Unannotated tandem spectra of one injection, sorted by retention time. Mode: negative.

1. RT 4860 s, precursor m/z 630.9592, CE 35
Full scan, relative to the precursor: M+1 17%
485.2236 100
612.2200 83
281.1378 80
486.4601 40
330.9573 35
584.2689 33
586.9319 31
318.9938 30
566.6042 29
463.4312 28
533.3082 26
433.3013 23
613.2984 21
595.4413 19
381.0403 19
431.1760 19
359.3440 19
568.4172 19
610.9567 18
466.4779 18
541.2729 17
515.1246 15
501.0605 12
546.8974 11
339.1553 11
488.0957 11
375.1689 10
594.2219 10
495.2966 10
417.0757 9
423.4121 9
279.2936 8
369.1431 7
311.1140 7
199.1662 7
573.3442 7

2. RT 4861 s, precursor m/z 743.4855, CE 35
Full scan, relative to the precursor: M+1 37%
680.9172 100
508.3231 27
509.3806 24
507.2770 15
725.1583 7
726.3522 4
661.0338 4
279.2129 4
709.4076 4
701.0006 3
727.1860 2
278.2339 2
255.1553 2
687.1353 2

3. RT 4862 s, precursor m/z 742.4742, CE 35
505.2599 100
506.3959 45
277.2940 9
412.2786 6
723.9075 5
531.0378 3
413.3621 2
488.4258 2
697.4158 2

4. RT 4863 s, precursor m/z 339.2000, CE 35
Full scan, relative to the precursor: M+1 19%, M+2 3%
182.9456 100
184.0656 23
185.1041 14
197.1212 9
275.1996 7
170.0249 7
225.0221 5
322.2171 4
321.2997 3
276.3232 3
198.0792 3
171.0061 3
253.1902 2
239.1259 2
323.2189 2

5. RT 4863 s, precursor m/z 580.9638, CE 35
381.0302 100
563.3022 84
280.9779 78
331.0831 58
535.1482 48
545.2779 44
536.4085 44
533.9114 39
562.3128 34
516.8776 34
461.9470 33
269.0452 32
519.8422 30
454.1863 28
332.3059 28
421.4000 27
219.1085 25
542.4904 22
312.0239 19
537.2465 19
438.9938 18
521.4659 17
455.5168 16
520.6691 15
359.2782 15
547.2380 14
230.9864 14
479.3309 14
336.0031 14
349.1830 11
493.5800 11
448.2919 11
203.8302 11
432.2908 11
513.5055 10
408.4911 10

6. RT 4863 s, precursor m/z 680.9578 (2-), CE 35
281.1343 100
331.1524 98
431.1659 84
538.5752 83
663.5464 68
509.1335 58
491.3025 47
381.2499 46
618.1418 40
621.4849 39
308.0437 39
646.3417 38
279.2791 36
450.1475 34
612.2712 30
372.4973 30
602.2910 28
350.9897 28
530.7221 28
485.8093 26
251.2558 24
468.9611 24
445.4401 23
645.1368 23
635.4956 23
355.3237 23
269.0768 22
368.8619 22
419.1200 21
421.2453 20
600.8561 17
650.5078 17
481.2424 16
267.8936 16
328.2370 16
371.1966 15

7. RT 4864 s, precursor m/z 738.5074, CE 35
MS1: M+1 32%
476.3939 100
631.0219 84
458.3455 55
692.0146 50
715.0618 34
717.9399 24
718.8177 23
624.5732 19
468.7485 17
531.1756 15
636.1255 15
454.2899 14
416.3960 11
261.1842 11
538.6084 10
520.3911 10
524.3633 9
537.7285 9
721.0532 9
479.5265 6
662.0377 6
678.5013 6
593.4700 6
580.5423 5
379.4153 4
717.3325 4

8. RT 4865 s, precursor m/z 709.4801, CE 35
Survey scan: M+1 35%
279.2585 100
280.3300 36
447.2590 15
692.6110 6
448.2738 5
430.4605 4
588.5666 4
651.2518 2

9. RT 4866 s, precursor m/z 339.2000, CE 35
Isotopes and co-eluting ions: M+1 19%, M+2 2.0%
182.9718 100
184.0131 30
185.0221 8
196.9672 7
322.2921 6
169.9529 6
276.2311 5
295.9189 4
225.1175 4
197.9850 4
239.2722 4
275.2531 3
225.9488 3
321.2529 2

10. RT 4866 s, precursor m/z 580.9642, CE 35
563.3786 100
281.0023 66
381.0933 51
331.1705 42
319.0641 31
269.0806 29
535.3019 28
523.4117 25
562.4949 24
518.5699 23
409.4418 18
493.3425 16
383.0234 14
507.2871 14
219.0557 14
536.6601 13
545.6131 12
533.6813 12
401.4444 12
519.5786 11
456.2842 11
484.1815 11
221.8936 10
451.2093 10
465.6938 9
566.9044 9
520.2214 8
308.9758 8
395.3266 7
358.9772 6
478.1252 6
501.4903 6
544.1708 6
393.2607 6
407.3945 5
220.8343 5

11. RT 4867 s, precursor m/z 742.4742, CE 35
505.3201 100
506.3360 61
412.3583 8
277.2545 8
696.3289 4
253.2371 3
490.4127 3
724.1069 3
343.1213 2
652.3514 2

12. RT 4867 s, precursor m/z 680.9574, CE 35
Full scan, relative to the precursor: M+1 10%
281.1205 100
661.1971 99
430.8121 80
662.6255 71
636.5563 65
419.2095 62
663.4009 60
480.9777 58
612.5528 57
381.1825 53
666.9850 48
545.0652 45
279.3049 44
509.4935 39
269.1366 38
621.2249 37
510.1891 36
445.3314 31
369.0352 31
447.9378 28
469.0373 28
577.0184 27
522.4846 26
459.0814 25
331.2219 24
508.1716 24
646.8552 24
385.3335 23
435.2501 22
383.4431 20
333.2230 20
319.0301 20
649.4624 20
634.4174 18
530.9738 16
642.7520 15

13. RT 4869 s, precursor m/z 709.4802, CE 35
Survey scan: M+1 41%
279.2126 100
280.3327 37
447.3660 13
277.3103 3
691.2114 3
457.3651 3
692.1289 2
634.8297 2
429.2393 2
446.0546 2
503.4764 2

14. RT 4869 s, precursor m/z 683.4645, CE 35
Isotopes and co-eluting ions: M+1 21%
277.2416 100
255.2717 84
279.2963 40
615.1598 27
253.2967 24
665.5511 17
647.1453 11
663.0207 11
431.1044 11
423.4376 8
647.9045 8
621.8325 6
668.5369 6
489.7382 6
639.0355 5
560.4138 5
471.5731 5
649.6540 5
539.3753 5
466.0256 4
427.3337 4
353.2857 4
554.9926 4
447.4910 4
453.5206 4
439.3488 4
636.7724 4
451.1712 3
357.4052 3
583.4297 3
664.7118 3
445.4592 3
301.1431 3
340.1895 3
645.2969 3
495.2578 2

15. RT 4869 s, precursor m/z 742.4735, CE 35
505.3498 100
506.4106 44
277.1667 10
412.2548 5
278.0945 4
723.7382 3
414.4100 3
702.3558 2
696.5992 2
704.0204 2
253.2438 2
698.5746 2

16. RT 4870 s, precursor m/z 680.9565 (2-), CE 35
331.1078 100
548.5190 47
662.8865 46
424.3322 40
622.6305 38
485.7844 38
481.0098 33
634.8215 32
449.4834 31
620.9388 31
636.4357 31
663.6740 30
660.1719 28
381.1137 26
642.6160 26
445.3123 23
665.0847 23
510.5085 21
419.0018 20
281.5459 20
597.4785 19
321.3780 18
380.0333 17
534.3167 17
312.1322 17
371.3960 16
573.7936 15
601.4252 15
431.0035 13
525.4780 12
537.2367 12
367.4090 12
231.1871 11
280.8552 9
621.5709 9
645.1949 9

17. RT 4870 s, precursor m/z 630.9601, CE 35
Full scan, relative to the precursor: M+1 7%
485.4199 100
281.1207 66
330.9469 49
585.1535 42
612.2841 38
587.0800 36
594.7418 23
381.0961 23
592.6747 21
613.0023 19
367.2095 16
584.2038 16
486.2283 15
393.2266 15
547.9918 15
459.3358 15
541.4842 14
310.9025 14
542.2393 13
432.7691 12
611.0945 11
414.1453 11
567.1133 10
269.0511 10
209.8651 10
573.2984 9
476.4489 8
562.3211 8
593.3398 8
572.3741 8
523.0833 8
499.0841 6
588.9167 6
601.8394 6
225.0502 6
460.4122 5

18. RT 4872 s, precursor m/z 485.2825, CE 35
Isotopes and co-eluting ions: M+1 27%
469.2905 100
470.3381 64
280.1375 44
421.4005 44
429.2645 34
428.2910 21
422.3440 12
471.4391 9
430.3467 8
455.2672 8
427.4250 7
413.2166 6
281.1534 5
386.2299 4
467.2055 3

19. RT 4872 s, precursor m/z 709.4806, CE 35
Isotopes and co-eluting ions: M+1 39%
279.2527 100
280.2659 30
447.2699 14
692.7353 4
281.2427 3
448.3812 3
282.1931 2
676.3831 2

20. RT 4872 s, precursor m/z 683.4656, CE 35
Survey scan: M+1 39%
277.3067 100
636.9905 32
279.1700 28
423.2471 18
255.2835 17
665.4376 14
660.5346 13
535.4420 9
599.2100 9
647.3955 8
631.2117 7
517.0052 7
339.2854 7
325.2791 7
553.6600 7
649.1524 6
651.6812 6
370.2318 6
666.3401 5
481.2755 5
432.4959 5
368.4325 5
618.0333 4
603.1396 4
317.3063 4
447.3477 4
425.7712 4
654.7327 4
241.2992 4
469.1866 3
635.2460 3
615.1539 3
421.3542 3
639.6795 3
431.2116 3
359.1880 3

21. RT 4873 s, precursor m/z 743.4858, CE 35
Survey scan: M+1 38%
680.9708 100
507.4630 26
509.3580 21
508.3969 17
279.3230 8
727.5274 6
699.2165 6
256.3164 4
277.2446 4
280.1647 3
725.2533 3
490.3422 3
485.3981 3
621.2175 2

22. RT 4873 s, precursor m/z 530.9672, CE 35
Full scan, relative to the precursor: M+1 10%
331.0716 100
281.2037 62
512.2614 40
513.5045 35
496.0844 35
434.2867 23
494.3348 22
268.9174 21
471.0913 19
479.3956 14
380.9764 14
515.3034 14
495.1255 13
219.0127 12
485.3515 11
483.9188 11
487.3990 11
473.3565 11
282.1010 10
488.4933 10
508.5884 9
400.1976 9
466.9699 8
463.1007 7
457.2924 7
486.3011 7
440.2308 7
249.1227 6
518.2593 6
287.9721 6
169.1078 6
273.1815 6
445.1878 6
185.0078 6
435.3721 6
503.4920 5

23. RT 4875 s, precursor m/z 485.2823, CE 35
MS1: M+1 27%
469.3128 100
470.3128 55
421.3941 42
280.1684 41
429.2790 30
428.3087 20
422.4587 13
471.2430 8
427.3607 7
430.3482 7
281.2683 7
455.3357 6
413.2422 5
386.2135 3
414.3137 2
467.4149 2
372.3195 2

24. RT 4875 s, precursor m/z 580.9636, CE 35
281.0989 100
330.9882 97
537.1772 62
521.3694 52
562.7779 49
381.0862 48
269.0575 44
563.4337 42
534.0587 31
543.7603 28
535.0586 25
270.8650 22
522.3005 21
507.5065 21
493.2413 19
484.1403 19
489.2686 19
297.3508 18
250.0147 18
560.9929 16
490.5646 16
544.3834 15
423.3532 15
515.1085 13
448.0584 13
334.9865 12
455.5359 12
169.0798 11
369.9261 11
545.4576 11
538.0751 10
311.2325 10
292.8673 9
219.9941 9
257.1638 9
452.2816 9

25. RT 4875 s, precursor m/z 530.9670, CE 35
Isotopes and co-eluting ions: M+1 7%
331.0215 100
494.3578 86
512.4045 67
268.9697 62
281.0522 61
381.1264 50
484.4091 37
169.0907 36
339.1153 34
486.4727 30
485.1493 25
384.3398 24
470.5207 21
370.2490 18
241.9087 18
457.2553 16
511.0758 15
514.1544 15
458.1873 14
434.0751 13
489.1645 13
277.2717 12
472.2671 12
495.0325 12
471.2922 12
492.2119 10
345.2171 10
521.3266 10
433.1840 10
404.0063 9
501.5201 9
439.9805 9
517.9531 8
497.3501 7
513.1546 7
424.1695 7

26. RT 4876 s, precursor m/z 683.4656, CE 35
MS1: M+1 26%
277.2368 100
663.3605 35
255.2544 18
279.3022 16
423.3845 12
650.9021 12
535.3159 10
637.5245 9
638.8679 9
667.5106 8
471.1813 7
603.2891 6
639.5415 6
609.5450 5
537.6240 5
367.3674 5
573.5413 5
438.9610 5
615.6001 4
427.4233 4
617.4332 3
664.2758 3
659.8989 3
627.8049 3
643.9798 3
421.4150 3
591.1213 3
649.3954 3
339.0336 3
519.3891 3
482.1708 2
584.9819 2
665.2397 2
668.5386 2

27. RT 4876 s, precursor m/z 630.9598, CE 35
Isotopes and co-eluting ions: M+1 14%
485.4856 100
587.0240 64
613.4190 43
612.5589 39
381.1556 34
481.3675 32
281.0008 23
585.0761 21
535.0460 18
511.0574 15
562.0265 13
611.1906 12
382.9598 12
486.4062 12
465.8004 10
338.2432 9
446.2443 9
597.0507 8
382.3107 8
305.2508 8
319.2220 7
344.1129 7
359.9742 7
541.2056 7
331.1513 7
297.3188 6
587.8799 6
418.1800 6
414.3523 5
601.1785 5
589.3180 5
291.2598 4
530.9898 4
219.2588 4
498.3267 4
567.3350 4

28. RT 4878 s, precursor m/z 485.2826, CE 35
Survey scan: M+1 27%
469.3044 100
470.3076 57
280.1252 48
421.3152 43
429.2868 32
428.2207 25
422.4615 13
471.3026 9
430.3656 8
281.2355 7
413.2400 7
427.2653 6
455.1867 5
386.2268 3
467.3438 2

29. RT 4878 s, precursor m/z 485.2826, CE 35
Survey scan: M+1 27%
470.3310 100
469.3578 66
280.1860 40
429.3188 38
422.3945 33
471.3151 32
421.4178 31
428.3418 24
430.3265 19
281.1323 18
413.3153 5
455.3728 5
427.4420 4
456.3309 4
414.3939 4
386.2757 4
423.5165 4
387.2902 2
372.2053 2
472.4191 2
467.3860 2

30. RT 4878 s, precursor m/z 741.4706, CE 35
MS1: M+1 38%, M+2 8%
505.3011 100
277.2768 12

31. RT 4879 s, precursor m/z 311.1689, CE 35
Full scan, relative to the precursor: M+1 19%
182.9553 100
293.2584 24
267.1663 7
184.0293 7
170.0571 4
247.2375 4
197.0645 3
195.1475 3
212.0368 3
279.1350 3
255.2764 2
269.3134 2

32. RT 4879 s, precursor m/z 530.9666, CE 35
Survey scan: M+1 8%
331.1433 100
280.9646 83
495.1334 37
513.1241 35
512.4532 35
486.4030 31
484.3448 28
493.7919 27
494.4493 27
381.0117 24
447.1022 19
469.3707 19
281.9601 17
514.3804 16
439.0886 15
488.4376 15
470.3074 13
508.1201 13
434.3394 12
410.0760 12
297.1729 11
466.2799 11
269.1973 11
169.0645 9
499.6883 9
337.9332 8
435.3119 8
485.1743 8
491.3320 8
492.2505 7
443.4290 7
159.2045 7
496.2076 7
373.2912 7
431.2780 7
243.8825 6

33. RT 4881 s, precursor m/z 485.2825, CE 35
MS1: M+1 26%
470.2677 100
469.2918 44
471.3606 41
280.1593 40
422.3680 36
429.2914 35
430.3167 25
281.2072 22
421.3664 19
428.2743 16
456.4450 5
455.4674 4
427.5249 4
423.4911 4
413.3378 4
414.2932 4
472.3463 4
431.3810 3
386.2054 3
387.2638 2
467.3791 2

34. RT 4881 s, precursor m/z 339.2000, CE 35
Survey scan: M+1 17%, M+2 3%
182.9496 100
197.0850 8
184.1112 8
170.0054 7
275.3229 6
321.3376 6
225.0554 4
239.2450 4
198.1116 3
295.3089 3

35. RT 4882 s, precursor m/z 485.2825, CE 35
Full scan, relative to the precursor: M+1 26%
471.3387 100
472.4204 44
423.4864 35
470.3129 30
430.3352 27
429.3481 24
431.4152 20
281.1931 18
422.4897 17
280.2448 17
282.2752 13
469.2727 9
428.1038 6
473.4330 4
457.4518 4
416.3820 3
424.4199 3
443.1923 3
415.3064 3
388.4638 3
387.3771 3
421.4283 2
368.3035 2
456.6759 2

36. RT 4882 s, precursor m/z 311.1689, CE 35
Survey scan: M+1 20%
182.9309 100
184.0584 13
267.3293 10
247.2761 6
196.9485 5
249.0668 5
212.1553 5
265.1635 4
198.1734 3
170.0475 3
239.1498 3
253.0390 2
279.0869 2
292.7350 2

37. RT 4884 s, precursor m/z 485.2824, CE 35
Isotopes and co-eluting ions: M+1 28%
470.3146 100
469.2867 82
280.1292 46
429.2630 39
421.3766 36
422.3657 30
471.3202 30
428.2898 24
430.4196 18
281.1592 14
427.3214 6
455.3537 5
414.2848 5
413.3127 4
456.2860 4
386.2671 4
423.4272 3
472.2924 2
467.2173 2
265.2164 2

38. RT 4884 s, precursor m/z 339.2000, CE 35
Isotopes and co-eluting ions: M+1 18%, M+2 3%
182.9807 100
184.0727 8
169.9636 8
321.2716 8
197.0786 7
275.3398 7
225.1643 4
239.1898 3

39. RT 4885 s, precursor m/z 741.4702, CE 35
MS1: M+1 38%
505.3333 100
277.2706 10
413.2938 3
695.1712 2

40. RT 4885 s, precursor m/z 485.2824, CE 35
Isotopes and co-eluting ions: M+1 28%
471.3513 100
423.4823 49
470.3376 41
472.2798 36
431.3697 32
430.3426 29
281.1581 24
422.4191 21
429.2712 20
282.1267 16
280.1680 11
415.3764 7
469.3158 7
387.2128 6
457.4803 5
421.7785 5
467.1662 4
443.2782 4
414.4130 4
388.3974 3
473.4007 3
373.2076 3
424.3882 3
416.4492 2
432.4248 2
454.0605 2

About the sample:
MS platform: LTQ-FT (Thermo Fisher Scientific)
Run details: blank injection
Study: LC-MS analysis of parsley
Accession: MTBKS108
